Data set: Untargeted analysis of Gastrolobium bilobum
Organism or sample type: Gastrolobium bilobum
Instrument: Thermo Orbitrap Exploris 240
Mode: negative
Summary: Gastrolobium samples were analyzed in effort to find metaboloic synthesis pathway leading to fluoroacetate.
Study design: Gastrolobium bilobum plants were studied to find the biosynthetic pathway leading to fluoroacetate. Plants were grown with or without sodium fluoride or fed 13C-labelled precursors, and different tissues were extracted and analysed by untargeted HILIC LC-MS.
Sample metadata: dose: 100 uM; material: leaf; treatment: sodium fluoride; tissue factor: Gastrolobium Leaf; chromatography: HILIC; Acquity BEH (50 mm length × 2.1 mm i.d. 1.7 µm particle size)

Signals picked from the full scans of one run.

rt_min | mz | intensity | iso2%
2.51 | 187.8610 | 3.1e5 | -
2.51 | 189.8581 | 2.0e5 | -
2.51 | 160.8420 | 2.0e5 | -
2.52 | 214.8799 | 1.2e5 | -
2.52 | 187.8887 | 5.9e4 | -
2.52 | 272.9590 | 1.2e5 | 38
2.52 | 191.9317 | 9.5e4 | -
2.52 | 224.9088 | 1.8e5 | -
2.52 | 163.9288 | 1.2e5 | -
2.52 | 162.8935 | 6.8e4 | -
2.52 | 349.8671 | 5.7e4 | -
2.53 | 321.8990 | 8.2e4 | -
2.53 | 132.9918 | 5.7e5 | -
2.53 | 340.8358 | 8.8e4 | -
2.53 | 304.9086 | 3.9e5 | 19
2.53 | 197.8898 | 6.2e5 | -
2.53 | 100.9048 | 7.6e4 | -
2.54 | 153.9000 | 1.2e5 | -
2.54 | 294.8801 | 8.7e4 | -
2.54 | 226.9661 | 1.2e5 | -
2.54 | 337.8610 | 7.2e4 | -
2.54 | 192.0595 | 7.1e4 | -
2.54 | 472.8334 | 6.1e4 | -
2.54 | 482.7891 | 5.3e4 | -
2.55 | 296.8771 | 6.0e4 | -
2.55 | 227.0601 | 6.0e4 | -
2.55 | 128.9596 | 5.5e4 | -
2.55 | 68.0016 | 1.2e5 | -
2.55 | 354.8913 | 7.6e4 | -
2.55 | 196.8942 | 5.3e4 | -
2.56 | 182.9991 | 1.4e5 | -
2.56 | 404.8461 | 8.3e4 | -
2.56 | 232.7638 | 6.0e4 | -
2.56 | 132.9918 | 6.2e5 | -
2.56 | 386.8412 | 2.2e5 | -
2.56 | 338.8595 | 7.2e4 | -
2.56 | 353.8489 | 6.3e4 | -
2.56 | 290.9809 | 5.5e4 | -
2.57 | 328.8271 | 9.2e4 | -
2.57 | 210.8842 | 5.5e4 | -
2.57 | 207.9186 | 5.2e5 | -
2.57 | 199.8869 | 2.1e5 | -
2.57 | 191.9321 | 8.9e4 | -
2.57 | 184.8897 | 6.0e4 | -
2.57 | 98.9068 | 2.2e5 | -
2.57 | 229.0089 | 8.2e4 | -
2.57 | 89.0244 | 5.2e5 | -
2.57 | 68.9960 | 1.2e5 | -
2.57 | 239.9032 | 5.9e4 | -
2.58 | 227.0540 | 6.0e4 | -
2.58 | 100.9050 | 8.3e4 | -
2.58 | 183.0038 | 5.6e4 | -
2.59 | 182.9778 | 1.3e5 | -
2.59 | 356.9237 | 5.7e4 | -
2.59 | 164.8361 | 6.1e4 | -
2.59 | 138.8601 | 8.3e4 | -
2.60 | 126.8810 | 1.8e5 | -
2.60 | 288.9366 | 1.5e5 | -
2.60 | 138.9069 | 1.2e5 | -
2.60 | 142.8967 | 8.6e4 | -
2.60 | 144.8945 | 5.8e4 | -
2.60 | 136.9098 | 3.5e5 | -
2.60 | 68.9959 | 1.0e5 | -
2.61 | 191.9286 | 5.8e4 | -
2.61 | 289.9374 | 5.3e4 | -
2.61 | 100.9049 | 7.4e4 | -
2.61 | 90.9960 | 5.9e4 | -
2.61 | 182.8967 | 3.2e5 | -
2.61 | 190.8884 | 9.3e4 | -
2.61 | 112.0152 | 5.8e4 | -
2.61 | 91.0113 | 5.4e4 | -
2.62 | 93.0079 | 4.8e5 | -
2.62 | 316.8013 | 6.6e4 | -
2.62 | 182.9994 | 1.2e5 | -
2.62 | 68.9960 | 1.1e5 | -
2.62 | 100.9050 | 9.6e4 | -
2.63 | 120.0316 | 1.8e5 | -
2.63 | 275.8798 | 8.8e4 | -
2.63 | 91.0238 | 5.9e4 | -
2.63 | 188.8877 | 5.7e4 | -
2.63 | 215.8685 | 5.6e4 | -
2.63 | 320.8864 | 5.5e5 | -
2.63 | 172.8679 | 4.5e5 | -
2.63 | 146.9613 | 1.5e5 | -
2.63 | 242.9435 | 2.5e5 | -
2.63 | 228.9791 | 6.9e4 | -
2.64 | 175.9595 | 1.5e5 | -
2.64 | 225.8973 | 1.4e5 | -
2.65 | 170.8708 | 6.3e5 | -
2.65 | 304.9147 | 4.0e5 | -
2.65 | 128.8781 | 1.2e5 | -
2.65 | 372.9016 | 1.6e5 | -
2.65 | 310.8577 | 6.7e4 | -
2.65 | 80.0016 | 5.7e4 | -
2.66 | 440.8887 | 6.2e4 | -
2.66 | 89.0244 | 5.5e5 | -
2.66 | 518.8317 | 9.5e4 | -
2.66 | 178.9043 | 8.2e4 | -
2.66 | 178.9490 | 1.0e5 | -
2.66 | 502.8587 | 8.1e4 | -
